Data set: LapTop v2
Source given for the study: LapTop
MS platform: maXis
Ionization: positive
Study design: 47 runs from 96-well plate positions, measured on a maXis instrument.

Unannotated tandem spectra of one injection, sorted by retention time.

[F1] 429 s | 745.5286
743.4707 999
741.5532 868
184.0779 777
464.2527 753
419.2507 622
417.2184 581
433.2149 556
445.2500 548
463.2408 524
333.2169 515
233.1498 507
303.2011 507
448.2729 507
742.9998 491
151.1253 475
101.0256 458
555.3319 450
212.9911 442
450.3275 434
591.3346 434
149.1314 426
477.3188 426
331.1887 417
403.2448 417
536.3628 417
204.0694 409
244.1284 409
351.2414 409

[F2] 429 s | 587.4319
585.3813 999
584.3853 947
317.1664 685
585.4368 430
94.1046 389
584.8962 383
214.1623 372
318.1684 372
253.1004 366
107.0862 354
412.3848 331
269.1382 325
138.8866 319
165.0999 319
124.0511 302
189.1636 302
281.0975 302
131.0752 296
280.2447 296
527.2872 296
206.8486 290
291.1592 290
508.2156 290
584.4632 290
139.1070 285
144.0856 279
299.0733 279
325.1245 279

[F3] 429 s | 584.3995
581.3821 999
582.4017 668
483.3725 610
317.1671 528
517.3705 351
582.3630 341
269.1903 303
315.1565 283
285.2839 274
382.3619 274
408.2720 264
204.1376 259
182.1262 255
289.1461 255
408.3081 255
370.2341 250
548.4133 250
111.0758 245
133.0963 245
149.0990 245
177.1370 245
189.0312 245
375.2020 245
532.4461 245
188.9957 240
275.1282 240
366.1931 240
121.1338 235

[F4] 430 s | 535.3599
475.3146 999
476.3159 393
233.1207 319
211.0934 315
533.3600 315
193.0827 268
263.1236 268
109.1011 233
532.3634 222
185.0929 210
195.0635 206
234.1225 202
261.1500 202
116.0664 194
165.0589 194
123.0807 191
197.0738 191
237.0679 191
107.0491 187
212.0836 187
231.2135 187
263.1449 187
351.2637 187
139.0976 183
327.2434 183
353.2493 183
443.3704 183
505.8378 179

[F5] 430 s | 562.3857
559.4152 999
560.4177 742
559.5359 120
349.2805 118
253.1049 110
265.1371 106
502.9527 100
547.4171 95
327.2578 90
495.1885 87
261.1429 84
245.1267 82
284.2704 82
495.3830 82
107.0944 81
147.0462 81
381.1884 81
150.1515 79
307.1992 79
360.2207 79
163.0722 78
235.1314 78
193.1241 76
256.1481 76
445.2848 76
131.0509 75
202.1648 75
335.2273 75

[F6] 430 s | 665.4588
663.4521 999
663.4324 806
662.4757 363
477.3322 354
401.2426 309
217.1947 296
339.2699 296
353.2419 291
455.3886 273
160.0869 264
269.1055 255
661.4799 255
191.1780 251
647.4380 251
351.2637 246
361.1937 246
572.5778 246
651.4588 246
133.0999 242
120.9412 237
165.1177 237
352.2633 237
395.2898 237
297.1334 233
403.2527 233
578.1301 233
103.9851 228
171.0993 228

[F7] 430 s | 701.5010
699.4653 999
401.2363 868
699.4514 677
403.2045 378
193.1159 369
213.1333 326
419.2254 317
513.7852 304
696.9461 287
684.4866 282
531.3225 278
377.2244 269
405.2249 269
527.3675 269
143.0919 265
393.1931 265
698.4827 265
178.9014 256
698.4413 256
336.1872 252
201.1623 247
223.1273 247
634.3793 247
697.5500 247
95.0483 243
403.2408 243
407.2439 243
299.1455 239

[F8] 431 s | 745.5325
743.4564 999
743.4976 970
419.2365 814
401.2321 531
741.5344 456
659.4247 439
507.3507 421
531.3224 404
471.3291 398
359.2363 381
377.3080 369
533.3803 358
605.4022 358
670.8049 358
152.0753 346
233.0951 346
251.1694 335
299.0802 335
353.2605 335
107.0882 329
180.1083 329
339.2553 329
113.0716 323
184.0609 323
151.0715 317
233.7453 317
326.2154 317
377.1265 317

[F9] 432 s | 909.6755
907.5782 999
906.6102 354
493.3598 330
531.3185 327
193.1177 321
905.5659 303
509.3356 270
505.3431 252
361.2034 240
419.3207 240
307.1642 234
906.4842 234
510.3460 225
487.3372 216
301.2110 210
551.3928 198
447.3087 195
391.2377 192
647.4666 186
264.2829 183
381.1922 183
123.1182 177
309.2169 177
905.5829 177
97.0596 174
184.0747 174
414.2200 174
151.0519 171

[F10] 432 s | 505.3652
195.0656 999
503.3221 351
313.2747 346
445.3225 324
233.1095 302
201.1581 265
191.0680 261
97.0983 239
165.1407 239
295.1792 239
319.2313 239
327.2577 239
501.3572 239
131.8671 234
163.1610 234
203.1131 234
321.2348 234
406.2211 230
107.0100 225
215.1732 225
60.8993 221
123.0784 221
434.9357 221
303.1558 216
103.0503 212
157.0867 212
266.2164 212
351.2737 207

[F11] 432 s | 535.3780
533.3776 999
197.0810 803
532.3313 285
465.3107 244
215.1225 237
532.3781 233
201.1312 229
251.1252 215
299.2039 207
219.0615 204
311.1642 204
195.9922 200
141.0510 196
150.0491 196
211.0939 196
267.1581 196
300.3091 196
171.0810 192
391.0194 192
532.9645 192
111.0842 189
491.3535 185
505.2073 185
175.1443 181
207.1431 181
283.2687 181
129.0665 178
207.0201 178

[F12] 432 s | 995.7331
509.3410 999
510.3444 472
507.3252 332
508.3302 251
993.6266 184
535.3387 174
481.3562 160
505.3353 153
992.6210 132
125.0955 124
511.3447 124
521.3524 123
991.6630 123
505.3528 116
411.3554 109
335.1798 108
700.4380 106
445.3321 103
850.4807 103
483.3543 101
377.1868 98
651.4199 98
495.3622 97
161.0999 94
245.1516 94
536.3613 94
625.4353 92
537.3672 91

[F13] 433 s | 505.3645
502.3773 999
503.3675 999
503.3271 946
185.1383 786
223.0946 746
183.0989 733
233.1133 719
187.1547 706
467.3096 679
133.1032 652
214.1593 652
195.0968 639
500.0802 613
170.9978 599
201.1595 599
167.0114 586
465.3384 586
320.2163 573
378.7579 559
95.0503 546
156.9771 519
314.2658 519
448.2324 519
135.0859 506
161.0948 506
163.1026 506
217.1673 506
442.3576 506

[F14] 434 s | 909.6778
907.5924 999
567.3638 720
322.1695 592
521.3486 546
265.0336 488
561.3937 459
877.4149 459
331.2109 453
365.2811 407
705.4719 407
510.3658 366
533.3093 366
501.3309 360
664.7158 354
379.2188 349
633.4232 349
145.1019 337
335.1430 337
349.0869 337
155.1141 331
197.1279 331
318.0637 331
852.5611 331
149.1080 325
629.4007 325
905.5790 325
517.3237 319
67.8846 314

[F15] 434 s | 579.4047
267.1204 999
577.3917 817
323.1467 610
313.2790 339
324.1786 314
576.3906 260
268.1208 253
265.1048 250
388.2053 214
521.3451 214
233.0952 210
295.1529 207
576.4579 207
184.8874 203
123.0432 200
119.0852 196
360.2242 196
389.2639 193
95.0464 189
257.2410 189
106.0495 186
251.1316 182
287.3534 182
371.2412 182
284.8408 178
209.0805 175
307.1989 175
364.2968 175

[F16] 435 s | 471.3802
407.3215 999
408.3524 737
172.0991 699
132.0500 687
167.0835 674
112.0210 624
218.1590 612
107.0492 599
468.3241 599
269.0273 587
131.0988 562
128.9424 550
163.0011 550
173.1369 550
239.1393 550
107.0842 537
219.1647 537
224.1147 537
263.1689 537
442.8980 537
203.0169 525
316.2221 525
171.1123 512
175.1523 512
189.1680 512
267.1193 500
115.9658 487
171.0863 487

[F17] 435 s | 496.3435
171.1050 999
493.3554 955
481.3510 845
137.1299 661
314.3049 492
319.2955 456
490.3582 441
125.0605 434
466.3388 434
494.3028 426
77.9186 412
107.0903 412
355.3194 412
159.8279 404
125.0971 397
470.8200 397
153.0923 390
109.1020 375
477.3581 368
494.3512 360
207.1032 353
241.1485 353
494.2719 353
151.1523 345
391.3461 345
493.8210 345
97.0676 338
169.0790 338

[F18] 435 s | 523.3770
211.0945 999
521.3439 869
313.2743 655
209.0803 307
267.1237 264
314.2792 181
463.3226 161
175.1470 152
125.0953 135
212.0998 123
269.1317 113
187.1457 111
240.2477 103
293.2250 97
289.1530 94
86.8686 85
188.1546 85
245.1411 82
335.2590 82
182.0897 80
135.1183 78
350.0090 76
210.9847 75
257.2429 75
133.0689 74
200.8889 74
386.8626 72
165.0957 71

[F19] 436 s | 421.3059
137.0926 999
200.1118 876
167.0733 824
191.1394 806
339.3214 806
194.1542 771
321.1994 771
108.0928 754
121.0813 754
319.1783 754
187.1117 736
199.1059 701
259.2415 701
368.3121 701
249.1565 666
239.1608 631
292.1567 631
419.2623 631
301.8448 614
335.7993 614
351.2155 614
321.1353 596
120.0790 543
66.9620 526
253.2000 526
401.2189 526
117.0669 491
248.2502 491

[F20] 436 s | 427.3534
119.0860 999
111.0799 551
178.1628 523
180.0897 486
287.1917 467
133.1016 458
49.9257 439
201.1568 439
121.0966 429
191.1841 429
397.3882 429
102.9475 420
333.0791 420
110.1055 411
269.1839 411
223.0828 402
293.2386 402
424.3511 402
311.2908 392
339.9994 392
147.1258 383
187.0923 383
211.1436 383
123.0796 373
281.1843 373
203.1869 364
109.1000 355
123.1182 355

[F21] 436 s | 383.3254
171.0811 999
247.1485 999
140.9942 966
152.9953 949
177.1714 949
172.9904 916
186.0194 899
139.0085 883
159.1222 866
132.9932 850
217.0356 850
144.0928 832
188.9766 783
233.2349 783
213.0173 766
126.9894 733
153.0235 733
201.9953 733
327.2148 733
52.0126 716
97.0989 716
271.1549 716
151.1229 700
161.0142 700
175.9955 700
193.0994 700
191.9984 683
97.9611 666

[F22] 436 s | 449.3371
201.1667 999
187.1511 862
189.1652 810
159.0846 673
128.0565 652
149.1323 652
188.1519 600
159.1236 589
331.2923 589
387.2655 526
181.9921 505
133.0894 484
133.1011 484
153.0923 484
175.1549 484
104.9995 473
131.0829 473
395.2781 463
93.0696 452
241.0497 452
157.0146 431
105.0709 421
174.0959 421
183.0022 421
198.8338 421
202.1656 421
447.2681 421
76.9230 400

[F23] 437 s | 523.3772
521.3454 999
211.0938 490
209.0789 467
313.2722 458
267.1172 185
212.0912 174
210.0811 170
171.0960 116
265.1034 114
257.2508 103
107.0871 87
103.0780 86
314.2791 84
237.0863 72
313.3238 69
407.2719 68
175.1443 67
366.8478 63
173.0897 61
239.2425 58
266.1121 58
454.8795 55
59.8886 54
202.1224 54
210.9470 54
489.1784 54
123.0789 52
139.9126 52

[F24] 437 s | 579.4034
577.4073 999
267.1233 461
267.1369 434
251.1347 353
323.1504 353
576.4448 312
268.1232 285
576.4006 280
221.1178 262
559.4492 262
139.0507 249
265.1057 240
321.3560 240
508.6818 235
95.0503 231
259.1613 226
561.3667 226
157.0868 222
563.3835 222
122.8491 217
95.0076 212
105.0769 212
125.0631 212
485.3989 208
491.3536 208
243.1319 203
264.9525 203
421.3331 203

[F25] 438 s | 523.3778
521.3464 999
211.0938 331
313.2733 239
209.0781 178
267.1208 141
125.0955 54
321.2422 41
265.1053 38
314.2726 38
335.2605 37
171.0991 36
520.3563 35
271.1647 31
175.8557 28
211.1338 28
521.2589 27
267.2819 27
455.3464 27
492.3285 27
201.1782 26
257.9751 26
126.0680 26
176.1195 26
249.1408 26
379.4241 26
417.5091 25
284.2270 25
355.8368 25

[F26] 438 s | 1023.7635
523.3611 999
524.3635 293
521.3437 140
525.3659 56
522.3477 45
211.0946 26

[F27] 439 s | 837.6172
835.5472 999
523.3535 577
184.0696 439
423.3052 414
525.2664 393
331.1852 385
551.3466 347
361.2364 343
95.0872 322
114.1356 301
819.5590 268
521.3752 259
586.8605 251
833.5045 251
429.2605 234
503.3134 230
554.3062 230
834.5626 230
166.0902 226
487.3551 226
180.1110 222
336.1944 222
483.4037 222
491.3803 222
635.3817 222
189.1625 217
247.1740 217
255.1287 217

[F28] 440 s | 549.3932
547.3398 999
211.0946 529
546.3425 449
339.2837 328
233.0726 166
340.2853 149
112.0375 147
175.0155 142
268.1240 142
247.7586 132
213.1596 125
531.3778 123
245.1176 121
275.2207 121
472.1025 121
372.0464 110
96.0514 108
226.1706 108
149.1371 106
239.1363 106
277.1474 106
209.0759 104
290.1751 104
171.1176 101
117.0670 99
294.1384 97
362.2653 97
113.0569 95

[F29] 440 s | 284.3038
119.0874 999
176.1433 979
105.0444 897
144.1405 816
195.0858 754
222.1364 754
269.1187 713
203.8792 673
87.0522 612
264.1344 612
115.9615 571
214.2119 428

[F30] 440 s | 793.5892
791.5319 999
439.3273 855
790.5066 421
789.5035 391
557.4853 385
523.3643 379
353.3542 373
676.5707 373
240.1275 367
537.2615 355
66.0361 349
731.4941 349
354.2257 337
361.1572 331
495.2584 331
213.9908 301
431.3128 301
435.4091 301
547.3616 301
190.1676 295
236.1443 295
392.2240 295
454.3499 295
496.3698 295
519.3674 295
532.4157 295
314.2309 289
382.9534 289

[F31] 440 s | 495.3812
493.3517 999
313.2762 722
381.2744 687
492.3346 660
423.2923 642
240.2570 490
95.0833 464
186.1443 464
235.1736 464
325.1856 464
107.0863 446
74.0943 437
123.0433 437
63.0156 428
175.1460 428
303.2007 428
147.0776 419
187.1059 401
205.0992 401
323.1555 392
105.0706 384
154.9458 384
335.2166 384
136.0886 375
454.2948 357
226.9488 348
244.1906 348
492.3728 339

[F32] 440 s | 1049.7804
549.3734 999
523.3608 853
550.3830 517
524.3629 457
546.3428 229
547.3589 225
552.3944 221
551.3832 218
545.3486 205
548.3459 160
439.3609 153
483.3816 149
1047.7113 149
267.1161 130
491.3174 130
211.0938 126
522.3414 126
575.3951 124
1047.6696 122
461.3084 117
577.3953 115
505.3508 112
547.4051 110
100.0802 108
209.0814 104
339.2906 104
382.1444 104
213.0952 101

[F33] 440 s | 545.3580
543.4167 999
211.0970 515
233.0882 458
289.0996 397
339.2846 391
543.3713 330
209.0764 324
119.0201 299
265.1049 299
247.0892 283
446.3192 278
51.0576 258
181.1240 252
307.1227 252
401.2915 252
205.0764 242
313.2904 242
307.1819 237
543.3874 237
263.0819 232
273.1791 232
165.0872 227
193.0828 227
220.2170 227
223.1300 227
299.2420 227
531.4741 227
183.1179 221

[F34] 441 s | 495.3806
493.3391 999
183.0962 792
313.2733 675
191.1816 648
189.1625 576
45.9366 549
95.0988 540
95.0852 495
177.1264 486
336.2586 477
393.2209 468
239.1262 459
423.3007 459
179.0318 450
235.1552 450
476.4156 441
221.1079 423
381.2566 423
381.2873 405
448.9444 405
363.3030 396
184.0987 387
492.3373 387
358.9948 378
449.3622 378
145.1306 369
201.1603 369
239.2500 369

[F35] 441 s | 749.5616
747.5030 999
277.2355 577
746.5039 505
506.3525 422
746.4349 405
747.5701 377
231.1320 361
361.1948 361
135.0859 344
159.1222 344
279.1628 344
605.4366 328
157.0984 316
184.1203 311
326.1867 311
447.2710 311
668.9985 311
738.3995 311
152.1588 305
358.2319 305
523.3539 305
109.1026 300
321.1352 300
329.2106 300
184.0798 294
602.5287 294
99.0426 289
351.2825 283

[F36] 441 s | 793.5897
791.5400 999
450.3289 963
649.4479 876
449.3196 644
435.3052 572
339.2774 543
509.2339 543
635.4564 536
789.5368 514
119.0895 456
262.2052 456
523.3539 441
365.2120 434
485.3333 427
513.2896 427
100.0684 420
433.2952 405
333.2169 398
341.1260 391
470.2678 391
137.1345 384
183.1017 384
183.1367 384
405.2480 384
189.1625 376
261.1609 376
265.1396 376
419.2541 376

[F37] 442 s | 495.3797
265.1404 999
323.1839 937
493.3569 718
135.0512 677
171.0655 572
211.1377 552
382.2837 552
479.2367 552
135.0928 541
475.3181 541
133.0963 531
109.1186 510
193.0938 500
362.9164 500
79.9557 468
138.1237 468
314.2684 468
335.2200 468
239.1608 458
278.0617 458
182.0806 448
407.3483 448
478.3447 448
479.3107 448
381.2749 437
493.8253 437
95.0464 427
359.2242 427

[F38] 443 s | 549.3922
547.3575 999
479.3387 154
385.2292 138
497.5399 136
529.3761 134
47.0758 129
227.1944 129
425.1789 125
145.0970 120
321.2407 120
358.6934 120
211.1010 118
456.0297 118
212.0953 114
349.1426 112
313.2607 109
233.1131 107
235.1246 107
306.8333 107
423.3234 107
276.3037 105
339.2899 105
482.4854 103
121.0003 100
239.1300 100
93.0696 98
389.9782 98
502.3464 98

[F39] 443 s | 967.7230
965.6332 999
964.6260 964
467.3580 928
965.6918 661
449.3277 605
450.3352 598
135.1160 527
964.6149 527
520.3193 514
546.3522 485
547.3511 485
659.3655 471
810.5736 457
962.6375 450
485.2459 443
353.2419 436
482.3719 436
963.6176 436
496.3651 429
617.4789 422
523.3720 415
657.3778 415
538.3727 408
208.1146 401
273.7413 401
353.1671 401
800.0996 394
220.1785 387

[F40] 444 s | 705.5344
703.4692 999
449.2250 327
702.4631 304
534.3795 292
313.2796 288
349.1685 272
547.3658 260
133.1192 248
185.1281 248
225.0772 240
365.1929 240
251.1063 236
702.6591 232
443.8855 228
702.9174 228
218.0062 224
366.1397 224
417.3714 224
567.2133 224
702.7645 224
147.1234 220
226.9655 220
249.1438 220
403.1888 220
579.9771 220
641.7285 220
537.5562 216
568.7773 216

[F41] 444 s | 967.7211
449.3220 999
455.3438 581
456.3577 283
450.3309 264
965.5901 192
470.2978 184
605.3312 184
187.1575 180
451.3327 177
485.2543 171
505.3430 169
147.1113 167
205.1474 167
135.1201 161
285.1461 154
275.1629 144
451.2686 144
964.6922 144
549.3763 142
293.1772 139
377.2295 139
473.3300 137
499.3828 137
965.7574 137
395.3315 135
437.3391 135
503.3428 135
189.1631 133

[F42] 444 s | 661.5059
659.4390 999
658.4556 526
121.1009 468
333.1665 458
361.2320 366
347.2162 346
641.7180 327
414.2282 288
574.4303 288
328.1685 283
616.5008 273
226.0897 268
597.4286 268
276.2012 263
501.8383 258
651.2946 258
175.1022 249
211.0857 249
351.1341 249
351.2152 249
220.1431 244
251.1882 244
360.2174 244
535.3453 244
135.0836 239
307.1573 239
362.2386 239
387.2066 239

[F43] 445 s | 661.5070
659.4596 999
477.3287 739
385.2255 716
333.1661 616
209.0838 608
409.1868 536
305.1464 485
347.2095 478
271.1713 463
391.2106 463
169.1049 449
248.1687 449
265.1453 427
213.1189 398
421.2272 398
552.1080 398
219.0647 391
220.1462 391
247.1454 391
569.3992 391
591.3203 391
165.0922 384
223.1363 384
215.1476 377
313.1927 377
439.4475 377
168.1030 369
171.1076 369

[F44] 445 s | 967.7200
449.3239 999
455.3490 700
187.1498 483
451.3252 326
203.1796 308
450.3257 308
237.1477 291
453.3325 252
233.1540 249
964.6837 246
215.1384 240
437.3365 234
456.3615 228
963.6202 219
268.1344 214
191.1810 211
378.3152 205
205.1974 202
395.3335 202
276.1683 196
965.5640 196
265.1405 193
965.6494 193
340.2635 190
119.0812 187
200.1146 184
151.0789 181
423.3329 181

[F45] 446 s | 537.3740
537.3780 999
225.1080 418
477.3254 321
535.3640 312
535.4021 224
257.2538 188
535.3304 188
420.2805 182
163.0672 179
259.1583 176
395.2386 176
193.1325 157
207.2149 154
225.9553 154
209.0654 148
307.1819 148
175.1128 145
312.8506 145
192.1913 142
282.1522 142
134.0686 139
479.3458 139
336.2185 136
196.0675 133
121.0988 130
235.1400 130
109.0854 127
162.9098 127

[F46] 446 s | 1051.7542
537.3597 999
538.3585 461
477.3357 358
521.3633 346
1047.6666 325
687.4626 246
145.0468 228
556.3663 222
486.2495 213
277.2235 210
241.8130 203
549.3672 203
168.0669 194
329.1927 188
535.3598 185
478.3395 182
617.3442 182
275.1580 173
1049.6526 173
708.4805 170
168.8335 167
179.0664 164
519.2631 164
291.8849 161
510.3071 161
95.0891 158
161.1278 155
303.1851 155

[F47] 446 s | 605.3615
603.4233 999
249.1109 832
491.3311 641
175.1576 610
449.3281 592
149.1267 481
602.4052 462
559.3884 438
424.2651 364
95.0581 358
279.2071 358
133.0712 351
107.0888 333
150.1296 333
181.1266 333
265.1534 327
169.1100 321
583.3539 315
603.3403 315
184.1230 308
208.0745 302
216.1868 302
303.2056 302
505.2792 302
545.4139 302
228.1757 290
95.0843 284
137.1322 284

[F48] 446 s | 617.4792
317.1714 999
615.4149 491
318.1738 258
320.1954 251
319.1839 235
614.4011 206
347.2336 194
363.2285 183
427.3599 183
559.3858 183
109.0627 167
510.4781 149
597.7162 144
598.0428 144
530.3700 139
227.1287 137
121.1164 135
285.2238 130
299.2731 130
571.5844 130
388.7190 128
337.2076 126
590.7550 123
349.2410 121
429.3762 121
335.1548 117
163.0317 114
294.9815 114

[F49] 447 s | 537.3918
535.3659 999
225.1103 824
313.2768 595
337.1857 427
103.0565 419
327.2978 404
201.1287 397
85.0947 389
231.0959 389
225.1461 374
349.2805 366
470.7987 366
307.1995 358
393.2961 358
339.2777 351
201.0046 343
395.2626 343
281.1314 336
333.2100 336
494.8383 328
513.4117 328
474.3306 320
107.0863 313
235.1249 313
135.0421 305
351.1337 305
400.2956 305
191.1700 297

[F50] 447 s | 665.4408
663.4690 999
665.4324 982
662.4807 710
661.4769 575
663.4178 352
211.0982 248
477.3715 190
125.0588 182
195.0276 176
226.0840 173
147.0753 168
78.9154 165
383.8531 165
409.1854 165
187.1523 162
369.1754 160
173.1579 151
196.0871 151
643.6446 151
161.0093 149
141.0016 146
451.3679 146
169.0895 143
209.1316 143
226.1199 143
575.3703 143
140.9851 140
476.3293 140

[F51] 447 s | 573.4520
571.3923 999
149.0986 541
265.1069 467
317.1708 442
571.4294 442
93.0697 434
207.0891 434
147.9496 426
169.1231 426
301.1786 418
345.1932 418
194.1150 410
327.2870 410
211.1466 393
219.1531 393
299.1596 393
361.1384 393
368.9652 385
413.1973 385
133.0998 377
273.1095 369
477.3549 369
514.8907 369
178.7925 360
187.1441 360
570.5817 360
180.0898 352
275.1711 352
